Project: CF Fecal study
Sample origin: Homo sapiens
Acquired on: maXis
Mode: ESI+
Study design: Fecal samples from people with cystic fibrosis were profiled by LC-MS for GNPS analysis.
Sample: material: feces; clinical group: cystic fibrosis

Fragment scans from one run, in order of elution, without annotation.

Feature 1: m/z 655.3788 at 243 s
(99.0421 10)
(111.0448 15)
(113.0593 10)
(133.0859 100)
(137.0593 13)
(155.0704 26)
(177.1117 38)
(195.1221 18)
(199.0950 10)
(217.1061 12)
(239.1488 15)
(261.1306 9)
(265.1623 10)
(283.1771 17)
(287.1484 26)
(305.1599 15)
(327.2000 11)
(331.1767 25)
(338.1928 14)
(349.1781 13)
(371.2235 11)
(393.2119 22)
(437.2367 11)
(438.2410 10)
(459.2837 11)
(481.2593 23)
(558.3253 12)
(633.3702 12)
(644.3593 43)
(644.8604 42)
(645.3649 18)
(645.8559 13)
(652.3420 16)
(652.8654 38)
(653.3698 36)
(653.8713 23)

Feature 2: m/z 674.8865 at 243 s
(122.0639 7)
(133.0856 52)
(134.0871 9)
(155.0725 8)
(175.0985 10)
(177.1129 26)
(195.1182 6)
(217.1054 7)
(221.1387 8)
(239.1513 7)
(261.1313 10)
(283.1730 9)
(287.1490 8)
(305.1569 7)
(327.2017 5)
(331.1749 6)
(349.1845 8)
(371.2257 6)
(375.2037 6)
(393.2089 12)
(437.2342 19)
(481.2623 10)
(525.2831 14)
(569.3162 6)
(655.3776 14)
(655.8875 6)
(663.8932 49)
(664.3914 34)
(664.8928 13)
(666.3726 69)
(666.8744 45)
(667.3758 13)
(667.8748 13)
(672.4097 34)
(672.9102 30)
(674.8844 100)

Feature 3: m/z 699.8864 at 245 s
(131.0704 7)
(133.0857 35)
(144.0756 5)
(151.1007 6)
(177.1121 22)
(199.0974 6)
(217.1023 6)
(219.1292 7)
(221.1365 8)
(239.1472 5)
(243.1222 5)
(283.1717 9)
(305.1553 11)
(349.1868 10)
(350.1883 6)
(371.2262 5)
(375.1997 6)
(393.2088 14)
(419.2287 5)
(437.2347 14)
(438.2409 8)
(463.2525 6)
(481.2601 10)
(482.2643 5)
(525.2870 6)
(569.3120 8)
(677.3862 6)
(688.3865 39)
(688.8854 20)
(689.3853 15)
(689.8886 7)
(696.3709 12)
(696.8962 51)
(697.3995 46)
(697.9003 32)
(699.8818 100)

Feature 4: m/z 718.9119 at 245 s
(133.0858 62)
(134.0896 9)
(137.0574 13)
(144.0828 9)
(155.0712 13)
(177.1125 32)
(195.1251 14)
(199.0985 13)
(201.1093 9)
(221.1375 13)
(243.1220 11)
(261.1295 17)
(283.1756 14)
(287.1487 17)
(305.1579 14)
(331.1796 11)
(349.1841 18)
(371.2328 9)
(375.1995 13)
(393.2122 18)
(437.2357 20)
(481.2580 20)
(525.2915 12)
(547.2767 9)
(569.3053 9)
(699.4069 21)
(707.9240 37)
(708.4235 22)
(708.9219 10)
(710.4011 36)
(710.9009 29)
(711.3959 19)
(711.9028 10)
(716.4308 51)
(716.9376 28)
(718.9125 100)

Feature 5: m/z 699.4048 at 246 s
(111.0438 15)
(113.0608 11)
(131.0717 13)
(133.0863 100)
(134.0902 18)
(137.0622 11)
(155.0681 11)
(175.0990 23)
(177.1116 43)
(199.0946 11)
(217.1053 11)
(221.1380 19)
(239.1511 19)
(240.1520 14)
(243.1188 33)
(261.1284 17)
(283.1751 16)
(305.1550 14)
(327.2043 26)
(331.1729 12)
(349.1794 31)
(353.2159 11)
(371.2245 11)
(373.1861 14)
(375.2032 12)
(393.2043 15)
(437.2339 19)
(463.2532 18)
(525.2896 17)
(688.3848 56)
(688.8856 27)
(696.3644 12)
(696.8961 58)
(697.3993 68)
(697.9003 40)
(699.3952 99)

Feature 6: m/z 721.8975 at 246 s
(111.0455 8)
(131.0701 12)
(133.0861 88)
(155.0694 15)
(173.0797 9)
(177.1126 26)
(195.1221 9)
(219.1213 9)
(221.1382 18)
(222.1418 10)
(239.1470 11)
(243.1157 10)
(261.1307 9)
(265.1644 17)
(283.1738 22)
(305.1508 21)
(331.1778 10)
(349.1804 38)
(354.2118 9)
(375.2008 9)
(393.2107 17)
(394.2139 9)
(437.2361 21)
(463.2543 11)
(481.2642 18)
(525.2816 14)
(565.2806 10)
(613.3443 14)
(710.4022 18)
(710.9010 26)
(711.4008 36)
(718.3904 19)
(718.9089 85)
(719.4106 67)
(719.9185 30)
(721.8992 100)

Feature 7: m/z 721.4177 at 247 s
(111.0447 9)
(113.0591 6)
(131.0694 7)
(133.0853 100)
(134.0891 16)
(137.0615 12)
(144.0792 7)
(155.0699 14)
(157.0859 7)
(177.1115 31)
(178.1145 5)
(199.0933 9)
(221.1376 5)
(241.1063 6)
(243.1247 7)
(261.1307 8)
(263.1437 6)
(264.1422 6)
(265.1599 6)
(283.1723 15)
(294.1412 6)
(349.1804 13)
(371.2278 11)
(375.2064 5)
(393.2117 10)
(437.2325 8)
(481.2624 10)
(507.2831 6)
(525.2844 6)
(699.4026 6)
(710.3984 14)
(710.9033 15)
(711.8958 6)
(718.9124 37)
(719.4107 21)
(719.9144 18)

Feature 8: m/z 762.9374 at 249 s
(113.0632 10)
(131.0692 10)
(133.0854 100)
(155.0709 9)
(177.1132 63)
(199.1028 17)
(217.1093 16)
(219.1228 11)
(221.1355 9)
(222.1403 8)
(239.1502 13)
(261.1313 10)
(283.1705 13)
(287.1513 8)
(305.1549 14)
(327.2006 13)
(349.1817 15)
(357.1883 11)
(375.2025 16)
(393.2050 12)
(415.2483 9)
(437.2371 28)
(438.2354 10)
(445.2320 9)
(481.2560 17)
(525.2798 19)
(526.2853 9)
(569.3151 12)
(635.3238 10)
(751.9488 20)
(752.4479 19)
(754.4205 29)
(754.9273 14)
(760.4577 43)
(760.9637 19)
(762.9386 69)

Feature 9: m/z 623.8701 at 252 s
(133.0845 12)
(177.1118 11)
(199.1258 4)
(210.1195 4)
(221.1383 4)
(341.1484 5)
(477.9877 5)
(540.0026 11)
(558.0157 4)
(621.8962 5)
(622.0273 100)
(623.8661 6)

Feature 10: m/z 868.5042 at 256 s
(200.1407 4)
(303.2101 4)
(311.0751 4)
(440.1682 4)
(605.3193 4)
(868.5061 100)

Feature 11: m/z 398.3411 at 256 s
(295.1887 8)
(323.1896 8)
(360.2640 8)
(378.2269 5)
(378.2820 5)
(381.3085 8)
(396.1925 9)
(398.3405 100)

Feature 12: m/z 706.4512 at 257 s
(133.0924 1)
(163.0450 2)
(177.1123 2)
(180.1031 1)
(195.1197 2)
(201.1244 2)
(221.1434 2)
(254.1378 2)
(333.0697 2)
(394.2495 2)
(706.4519 100)

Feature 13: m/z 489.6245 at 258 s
(102.0687 6)
(120.0805 13)
(124.0816 6)
(133.0860 17)
(146.0927 13)
(146.1169 8)
(155.0991 20)
(175.0819 4)
(177.1117 32)
(178.1129 8)
(188.0704 4)
(199.1250 10)
(219.1483 6)
(221.1382 22)
(243.1696 100)
(244.1721 20)
(254.1438 4)
(265.1669 7)
(349.1798 4)
(390.2350 6)
(487.2696 5)

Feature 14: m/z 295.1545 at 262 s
(110.0589 15)
(121.1041 11)
(122.0597 27)
(123.0665 30)
(124.0751 100)
(125.0839 87)
(132.0790 16)
(135.1153 15)
(136.0764 25)
(137.1350 18)
(153.1215 17)
(163.1440 17)
(164.0702 38)
(165.0800 11)
(171.1393 16)
(209.1819 15)
(211.1226 23)
(212.1314 22)
(224.1289 10)
(225.1415 12)
(245.2316 13)
(247.2415 20)
(257.2451 13)
(263.2376 35)
(265.2507 48)
(267.7065 11)
(269.1261 14)
(270.1382 13)
(271.1432 17)
(282.1320 11)
(283.1437 23)
(284.1459 12)
(285.1593 37)
(286.1622 14)
(288.1569 9)
(295.1535 83)

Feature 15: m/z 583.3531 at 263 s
(102.0689 20)
(124.0774 8)
(133.0852 48)
(134.0887 5)
(144.0769 11)
(146.0926 4)
(155.0979 7)
(161.1148 6)
(166.0881 10)
(177.1120 45)
(188.0975 4)
(199.1231 7)
(200.1299 5)
(210.1143 7)
(221.1366 24)
(230.1541 5)
(232.1314 6)
(243.1491 12)
(245.1375 5)
(254.1467 7)
(265.1676 7)
(266.1656 6)
(343.1648 100)
(397.2379 5)
(464.2156 9)
(465.2246 7)
(465.2702 6)
(482.1566 5)
(485.2885 4)

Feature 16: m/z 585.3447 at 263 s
(133.0853 10)
(155.0972 5)
(177.1124 7)
(199.1256 4)
(221.1368 4)
(343.1659 100)
(344.1689 9)
(464.2150 9)
(465.2247 6)

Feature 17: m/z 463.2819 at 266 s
(124.0778 3)
(133.0851 10)
(134.0924 7)
(144.0779 4)
(144.0984 6)
(166.0831 3)
(177.1152 6)
(180.1043 3)
(181.1575 4)
(196.1388 4)
(199.1206 4)
(199.1662 6)
(209.1505 3)
(226.1348 3)
(229.1431 5)
(253.1956 5)
(283.1908 4)
(342.2597 8)
(343.1608 6)
(412.2813 7)
(427.2892 4)
(443.2939 6)
(461.2637 5)
(463.2819 100)

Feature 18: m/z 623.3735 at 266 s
(102.0650 21)
(124.0798 16)
(133.0860 100)
(144.0779 15)
(145.0541 8)
(146.0919 18)
(155.0974 35)
(162.1100 8)
(168.1085 8)
(175.0949 11)
(177.1102 94)
(178.1136 20)
(180.1039 10)
(199.1246 26)
(210.1158 9)
(219.1210 13)
(221.1371 60)
(232.1287 20)
(243.1501 34)
(260.1523 9)
(265.1627 21)
(283.1697 11)
(286.1715 8)
(287.1715 8)
(331.1973 10)
(373.2744 15)
(393.9588 15)
(397.2394 11)
(413.9752 10)
(415.9704 10)
(464.2234 10)
(465.2293 12)
(477.9824 24)
(528.3077 12)
(540.0010 41)
(558.0086 11)

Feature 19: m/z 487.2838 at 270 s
(122.1090 5)
(123.1161 7)
(124.0782 5)
(130.0883 9)
(144.0759 5)
(302.1525 7)
(303.1747 4)
(414.2878 5)
(484.3238 8)
(487.2841 100)

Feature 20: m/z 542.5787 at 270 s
(102.0669 21)
(111.0719 12)
(124.0802 23)
(133.0863 98)
(134.0887 8)
(144.0772 7)
(146.0923 27)
(155.0976 42)
(159.1084 6)
(164.1004 9)
(166.0897 16)
(168.1057 21)
(177.1114 100)
(178.1150 13)
(188.1018 17)
(190.1190 6)
(195.0838 7)
(199.1245 30)
(210.1183 8)
(221.1390 75)
(232.1278 7)
(243.1519 26)
(254.1403 8)
(265.1637 15)
(276.1559 12)
(283.1770 7)
(287.1717 8)
(298.1620 8)
(299.1394 7)
(309.1927 9)
(327.2015 8)
(393.2103 7)
(419.2225 20)
(503.3015 6)
(511.2757 10)
(540.3528 8)

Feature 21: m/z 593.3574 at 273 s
(102.0668 34)
(113.0593 7)
(117.0913 7)
(124.0821 20)
(133.0860 100)
(144.0772 22)
(146.0932 24)
(155.0991 16)
(157.0825 7)
(166.0891 12)
(168.1054 30)
(175.0959 11)
(177.1118 81)
(178.1145 9)
(188.1021 12)
(190.1200 14)
(199.1254 31)
(201.1175 9)
(210.1158 14)
(212.1330 8)
(221.1378 58)
(222.1396 7)
(232.1292 16)
(243.1521 37)
(265.1635 36)
(266.1663 10)
(276.1568 11)
(283.1778 11)
(284.1735 8)
(287.1727 9)
(292.8405 8)
(343.1647 16)
(353.2154 10)
(485.2856 7)
(590.2955 8)
(591.3134 10)

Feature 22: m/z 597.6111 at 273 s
(102.0674 20)
(113.0598 6)
(124.0803 29)
(133.0865 69)
(134.0862 10)
(144.0743 13)
(146.0921 20)
(155.0983 30)
(166.0902 12)
(168.1053 13)
(175.0979 6)
(177.1119 100)
(188.1045 7)
(199.1239 26)
(200.1282 6)
(210.1146 11)
(219.1209 7)
(221.1384 61)
(232.1286 12)
(243.1516 35)
(252.1644 6)
(254.1412 11)
(263.1469 5)
(265.1655 27)
(276.1595 7)
(302.1315 6)
(309.1909 10)
(310.1946 5)
(320.1789 5)
(327.1989 7)
(353.2209 7)
(393.2032 7)
(397.2458 7)
(437.2368 9)
(503.3043 6)
(547.3346 8)

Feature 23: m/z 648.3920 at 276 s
(102.0676 27)
(117.0938 9)
(124.0806 33)
(133.0858 100)
(144.0771 28)
(146.0928 24)
(155.0984 21)
(159.1019 9)
(166.0884 9)
(168.1039 23)
(175.0983 10)
(177.1118 68)
(188.1017 11)
(190.1179 18)
(199.1239 22)
(210.1166 18)
(212.1319 13)
(219.1192 10)
(221.1384 48)
(229.0714 8)
(230.1519 11)
(232.1289 12)
(243.1505 37)
(244.1513 11)
(254.1446 9)
(257.1515 10)
(263.1491 11)
(265.1639 28)
(270.8371 16)
(276.1542 11)
(295.6846 8)
(298.1645 9)
(309.1939 13)
(310.1935 8)
(353.2126 8)
(639.3415 8)

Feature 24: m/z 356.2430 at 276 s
(95.0870 8)
(135.1162 5)
(143.0873 5)
(153.1284 14)
(161.1304 15)
(162.1140 9)
(197.1490 8)
(337.1218 11)
(338.1808 5)
(339.1204 18)
(356.2420 100)

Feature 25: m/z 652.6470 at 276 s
(102.0678 31)
(113.0584 9)
(117.0585 9)
(124.0805 39)
(133.0857 81)
(134.0951 10)
(144.0757 16)
(146.0941 23)
(155.0990 37)
(168.1064 43)
(175.0952 22)
(177.1118 100)
(178.1139 20)
(188.1009 19)
(190.1191 13)
(193.1154 12)
(199.1237 68)
(210.1168 10)
(212.1353 9)
(219.1228 14)
(221.1384 72)
(230.1469 9)
(232.1306 12)
(234.1444 13)
(243.1503 50)
(265.1631 35)
(283.1739 11)
(295.6877 8)
(309.1909 9)
(327.2067 8)
(350.1863 9)
(353.2156 9)
(437.2407 9)
(441.2671 10)
(547.3291 8)
(636.4010 8)

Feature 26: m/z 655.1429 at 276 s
(102.0674 38)
(117.0919 11)
(124.0811 62)
(131.0679 10)
(133.0856 100)
(144.0801 17)
(146.0941 28)
(155.0983 46)
(159.1007 10)
(166.0892 13)
(168.1071 28)
(175.0954 15)
(177.1108 95)
(178.1165 18)
(183.0352 10)
(188.1033 11)
(190.1205 10)
(199.1257 43)
(210.1140 17)
(212.1313 25)
(219.1159 11)
(221.1376 98)
(222.1437 11)
(223.1430 11)
(232.1252 8)
(243.1507 40)
(265.1637 41)
(283.1734 17)
(287.1731 19)
(309.1880 24)
(353.2158 9)
(359.2328 14)
(397.2418 11)
(513.2978 11)
(523.2769 9)
(617.3663 17)

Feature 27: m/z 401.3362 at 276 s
(144.1047 5)
(212.1064 7)
(221.1534 5)
(301.1521 5)
(343.1653 6)
(365.3123 5)
(383.3317 15)
(399.2492 5)
(399.3187 8)
(401.3369 100)

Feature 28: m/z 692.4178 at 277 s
(102.0672 28)
(117.0897 12)
(124.0796 38)
(131.0711 9)
(133.0857 98)
(134.0900 18)
(146.0932 10)
(155.0988 30)
(168.1082 12)
(175.0940 10)
(177.1117 100)
(178.1130 19)
(199.1244 33)
(201.1079 9)
(212.1316 11)
(221.1384 46)
(239.1528 14)
(243.1519 21)
(254.1454 9)
(265.1652 34)
(287.1758 17)
(295.6988 10)
(298.1678 8)
(299.1398 9)
(309.1889 13)
(314.8611 12)
(315.1952 11)
(323.8441 8)
(344.2157 9)
(358.8892 11)
(371.2251 8)
(394.2056 9)
(397.2407 12)
(398.2438 9)
(441.2746 9)
(635.3818 9)

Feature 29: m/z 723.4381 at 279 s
(102.0671 15)
(117.0909 9)
(124.0830 15)
(133.0858 100)
(144.0765 16)
(146.0922 29)
(155.1004 14)
(159.1023 11)
(161.1134 7)
(162.1140 9)
(168.1028 16)
(175.0962 23)
(177.1098 79)
(178.1153 14)
(199.1283 21)
(219.1207 8)
(221.1393 37)
(222.1373 8)
(229.0744 8)
(243.1514 22)
(256.1333 20)
(265.1649 24)
(276.1617 14)
(283.1750 9)
(285.8385 11)
(287.1717 9)
(301.1580 8)
(302.1894 7)
(309.1873 24)
(314.8665 7)
(316.1591 58)
(317.1657 7)
(353.2116 8)
(397.2422 15)
(442.2697 8)
(485.2893 8)

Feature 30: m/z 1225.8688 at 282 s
(355.2635 99)
(356.2662 28)
(373.2738 100)
(374.2760 30)
(375.2789 9)
(391.2842 19)
(392.2873 4)
(799.5665 4)
(817.5838 66)
(818.5851 41)
(819.5891 11)

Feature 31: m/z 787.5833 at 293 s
(273.1844 4)
(344.2578 11)
(361.2851 54)
(362.2887 11)
(379.2965 100)
(380.2985 25)

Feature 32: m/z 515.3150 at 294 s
(91.0539 4)
(102.0715 4)
(124.0787 7)
(130.0862 11)
(133.0843 9)
(144.0743 4)
(144.1043 12)
(146.0895 4)
(148.0974 4)
(159.1188 9)
(162.1058 7)
(177.1121 4)
(210.1182 5)
(221.1334 5)
(254.1260 4)
(335.2261 6)
(356.2671 6)
(415.2560 4)
(460.2833 4)
(481.2598 4)
(485.2743 6)
(513.3033 6)
(515.3157 100)

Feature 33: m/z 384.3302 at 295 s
(348.2882 30)
(365.3171 100)
(366.3184 27)
(367.3248 7)

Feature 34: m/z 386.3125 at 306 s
(107.0865 4)
(121.1005 6)
(144.1001 4)
(163.1466 4)
(367.3325 10)
(368.3292 6)
(384.2741 100)

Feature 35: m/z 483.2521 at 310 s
(162.1126 100)
(163.1165 6)
(424.1779 12)
(483.2502 27)

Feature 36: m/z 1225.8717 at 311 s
(337.2528 7)
(355.2670 93)
(355.8814 4)
(356.2680 69)
(357.2694 8)
(373.2774 98)
(373.9100 7)
(374.2791 88)
(375.2807 14)
(391.2847 26)
(392.2875 6)
(799.5706 9)
(800.5745 5)
(817.5848 100)
(818.5884 90)
(819.5906 52)
(820.5909 7)

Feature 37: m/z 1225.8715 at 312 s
(337.2534 5)
(355.2665 94)
(356.2675 50)
(357.2693 6)
(373.2778 100)
(373.9080 4)
(374.2790 74)
(375.2811 9)
(391.2853 16)
(799.5728 4)
(817.5864 93)
(818.5892 76)
(819.5900 29)

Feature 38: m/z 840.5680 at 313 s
(355.2630 4)
(356.2661 5)
(431.2783 100)
(432.2812 23)
(433.2838 4)
(449.2877 5)
(840.5679 14)

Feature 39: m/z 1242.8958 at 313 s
(355.2639 32)
(356.2683 10)
(373.2744 100)
(374.2773 24)
(391.2838 13)
(426.3224 66)
(427.3246 20)
(431.2777 11)
(817.5828 20)
(818.5873 13)
(834.6087 59)
(835.6134 36)
(836.6154 10)
(839.5641 7)

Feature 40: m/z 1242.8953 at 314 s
(355.2623 50)
(356.2655 12)
(373.2740 100)
(374.2773 34)
(375.2790 6)
(391.2856 12)
(392.2856 5)
(426.3213 74)
(427.3235 24)
(431.2768 20)
(799.5775 5)
(817.5833 18)
(818.5814 11)
(819.5867 5)
(834.6072 50)
(835.6122 29)
(836.6133 11)
(839.5654 12)
